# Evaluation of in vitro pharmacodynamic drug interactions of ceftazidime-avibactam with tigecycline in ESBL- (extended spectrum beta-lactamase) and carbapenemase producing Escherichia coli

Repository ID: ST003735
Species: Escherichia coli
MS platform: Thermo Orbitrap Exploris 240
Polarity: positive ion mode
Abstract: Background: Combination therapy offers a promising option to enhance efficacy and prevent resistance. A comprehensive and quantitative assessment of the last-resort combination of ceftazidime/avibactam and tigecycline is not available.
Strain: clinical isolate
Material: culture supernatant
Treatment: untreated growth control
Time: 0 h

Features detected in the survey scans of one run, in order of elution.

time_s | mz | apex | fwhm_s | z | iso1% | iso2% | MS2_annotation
103 | 586.3803 | 1.9e7 | 5 | 1 | 28 | - |
103 | 358.2697 | 1.2e7 | 4 | - | - | - |
103 | 181.0970 | 1.2e7 | 5 | 1 | 8 | 49 | C9H13N2O2+
103 | 489.3067 | 1.2e7 | 4 | 1 | 28 | - | C26H41N4O5+
103 | 489.2736 | 9.8e6 | 4 | 1 | 26 | - |
105 | 199.1076 | 1.4e7 | 8 | 1 | 9 | - | C9H15N2O3+
107 | 441.3067 | 8.9e7 | 15 | 1 | 22 | 3 | C22H41N4O5+
107 | 116.0704 | 2.4e7 | 5 | - | - | - |
108 | 385.1966 | 8.5e6 | 15 | 1 | 21 | - |
110 | 88.1119 | 9.1e6 | 5 | - | - | - |
111 | 289.1543 | 2.9e7 | 8 | 1 | 17 | - | C16H21N2O3+
112 | 245.0953 | 1.6e7 | 6 | 1 | 11 | 5 |
116 | 485.2600 | 5.8e7 | 8 | 1 | 24 | 4 |
116 | 241.1545 | 1.7e7 | 10 | 1 | 12 | - | C12H21N2O3+
117 | 243.1337 | 5.7e7 | 10 | 1 | 11 | - |
117 | 132.1017 | 8.1e6 | 21 | - | - | - | C6H14NO2+
119 | 231.1701 | 8.2e7 | 11 | - | - | - | C11H23N2O3+
124 | 116.0704 | 3.5e7 | 12 | - | - | - |
125 | 594.3964 | 9.6e6 | 10 | 1 | 31 | 6 |
125 | 376.2226 | 8.7e6 | 11 | 1 | 20 | - |
126 | 344.2538 | 2.8e8 | 10 | 1 | 17 | 1 |
126 | 687.5004 | 4.7e7 | 8 | 1 | 41 | 9 |
126 | 227.1752 | 1.4e7 | 10 | 1 | 12 | - | C12H23N2O2+
128 | 685.4846 | 3.2e7 | 10 | 1 | 37 | - |
128 | 572.4008 | 9.7e6 | 13 | 1 | 32 | - |
132 | 342.2383 | 2.5e8 | 12 | 1 | 17 | 1 |
132 | 683.4689 | 2.5e7 | 8 | 1 | 34 | - |
135 | 132.1017 | 7.8e6 | 36 | - | - | - | C6H14NO2+
136 | 279.1699 | 1.6e8 | 8 | 1 | 14 | 1 |
138 | 136.0616 | 2.3e7 | 7 | 1 | 6 | - | C5H6N5+
141 | 116.0704 | 2.3e7 | 8 | - | - | - |
142 | 371.1809 | 9.7e6 | 22 | 1 | 22 | - |
142 | 427.2911 | 1.8e7 | 12 | 1 | 22 | 3 | C21H39N4O5+
147 | 313.1544 | 1.4e7 | 9 | 1 | 18 | 3 |
148 | 245.1857 | 7.1e8 | 18 | 1 | 13 | 1 |
148 | 86.0963 | 1.8e7 | 25 | 1 | 6 | - | C5H12N+
149 | 99.0915 | 8.9e6 | 7 | 1 | 6 | - | C5H11N2+
150 | 229.1545 | 1.0e8 | 24 | - | - | - |
150 | 275.1388 | 1.2e7 | 9 | 1 | 19 | - | C15H19N2O3+
154 | 413.2755 | 2.4e7 | 11 | 1 | 24 | 3 | C20H37N4O5+
154 | 330.2383 | 1.1e7 | 12 | 1 | 19 | - |
154 | 439.2911 | 8.2e7 | 25 | 1 | 23 | 3 | C22H39N4O5+
157 | 137.0456 | 8.4e6 | 7 | 1 | 5 | - |
162 | 655.4378 | 2.1e7 | 13 | 1 | 34 | - |
163 | 328.2226 | 2.5e8 | 17 | 1 | 17 | 1 |
169 | 279.1699 | 1.8e8 | 9 | 1 | 15 | 1 |
169 | 369.1653 | 9.0e6 | 19 | 1 | 18 | - | C17H25N2O7+
174 | 251.1499 | 2.5e8 | 38 | 1 | 12 | - |
175 | 122.0810 | 1.4e7 | 15 | - | - | - |
176 | 116.0704 | 2.3e7 | 7 | - | - | - |
177 | 471.2444 | 9.7e6 | 23 | - | - | - | C21H35N4O8+
178 | 491.2858 | 2.0e7 | 15 | 1 | 27 | 5 | C25H39N4O6+
181 | 265.1543 | 1.4e8 | 12 | 1 | 14 | 1 | C14H21N2O3+
181 | 394.2333 | 2.9e7 | 12 | 1 | 24 | 3 |
182 | 114.0660 | 1.3e7 | 5 | - | - | - |
183 | 263.1387 | 1.3e7 | 27 | - | - | - |
187 | 104.1068 | 1.9e7 | 6 | - | - | - | Choline, C5H14NO [M]+
189 | 114.0660 | 2.8e7 | 8 | 1 | 4 | - |
189 | 116.0704 | 2.1e7 | 15 | - | - | - |
190 | 104.1068 | 3.0e7 | 6 | - | - | - | Choline, C5H14NO [M]+
193 | 263.1422 | 6.8e7 | 13 | 1 | 11 | 4 | C11H23N2O3S+
197 | 104.1069 | 5.4e7 | 7 | - | - | - | Choline, C5H14NO [M]+
197 | 269.1064 | 3.8e7 | 22 | 1 | 12 | - | C11H17N4O2S+
198 | 104.1068 | 6.4e7 | 9 | - | - | - | Choline, C5H14NO [M]+
198 | 116.0704 | 2.3e7 | 41 | - | - | - |
203 | 544.3698 | 1.1e7 | 28 | 1 | 29 | - |
205 | 104.1068 | 1.2e8 | 7 | 1 | 7 | - | C5H14NO+
205 | 122.0810 | 1.2e7 | 35 | - | - | - |
207 | 231.1700 | 4.9e8 | 11 | - | - | - |
207 | 104.1068 | 1.6e8 | 4 | 1 | 5 | - | C5H14NO+
207 | 297.1264 | 8.0e6 | 27 | 1 | 17 | 4 | H-Phe-Met-OH, C14H20N2O3S [M+H]+
208 | 104.1068 | 1.9e8 | 4 | 1 | 5 | - | C5H14NO+
213 | 104.1068 | 1.7e8 | 7 | - | - | - | Choline, C5H14NO [M]+
214 | 316.2226 | 1.2e8 | 19 | 1 | 15 | 1 |
214 | 546.3856 | 1.8e7 | 17 | 1 | 27 | 4 |
214 | 86.0963 | 1.4e7 | 23 | - | - | - | C5H12N+
214 | 199.1440 | 1.2e7 | 18 | 1 | 10 | - | C10H19N2O2+
214 | 631.4379 | 8.6e6 | 17 | - | - | - |
219 | 336.1914 | 2.8e7 | 13 | 1 | 18 | 1 |
220 | 231.1700 | 9.3e8 | 24 | 1 | 12 | 1 | C11H23N2O3+
220 | 72.0806 | 2.0e7 | 12 | 1 | 5 | - |
220 | 237.1343 | 1.3e7 | 43 | - | - | - |
220 | 247.1075 | 1.0e7 | 12 | 1 | 16 | - | C13H15N2O3+
220 | 236.1219 | 8.8e6 | 38 | - | - | - |
221 | 132.1017 | 1.5e7 | 7 | - | - | - | C6H14NO2+
223 | 270.1921 | 2.5e8 | 12 | 1 | 12 | - | C12H24N5O2+
223 | 235.1186 | 7.6e7 | 41 | - | - | - | C11H15N4O2+
223 | 130.0973 | 1.6e7 | 8 | 1 | 6 | - | C5H12N3O+
225 | 70.0650 | 9.9e6 | 13 | 1 | 6 | - |
232 | 314.2070 | 4.0e7 | 17 | 1 | 16 | 1 |
232 | 304.1764 | 1.9e7 | 11 | 1 | 17 | - |
234 | 132.1017 | 3.2e7 | 12 | - | - | - | C6H14NO2+
234 | 122.0810 | 1.3e7 | 20 | - | - | - |
237 | 116.0704 | 1.9e7 | 4 | - | - | - |
239 | 132.1017 | 4.6e7 | 6 | - | - | - | C6H14NO2+
242 | 326.2071 | 2.1e7 | 36 | - | - | - | C16H28N3O4+
243 | 510.3280 | 1.4e7 | 22 | 1 | 26 | 5 |
248 | 122.0810 | 1.1e7 | 4 | - | - | - |
248 | 360.1914 | 1.1e7 | 42 | - | - | - |
249 | 265.1544 | 8.5e7 | 16 | 1 | 14 | 1 | Valylphenylalanine, C14H20N2O3 [M+H]+
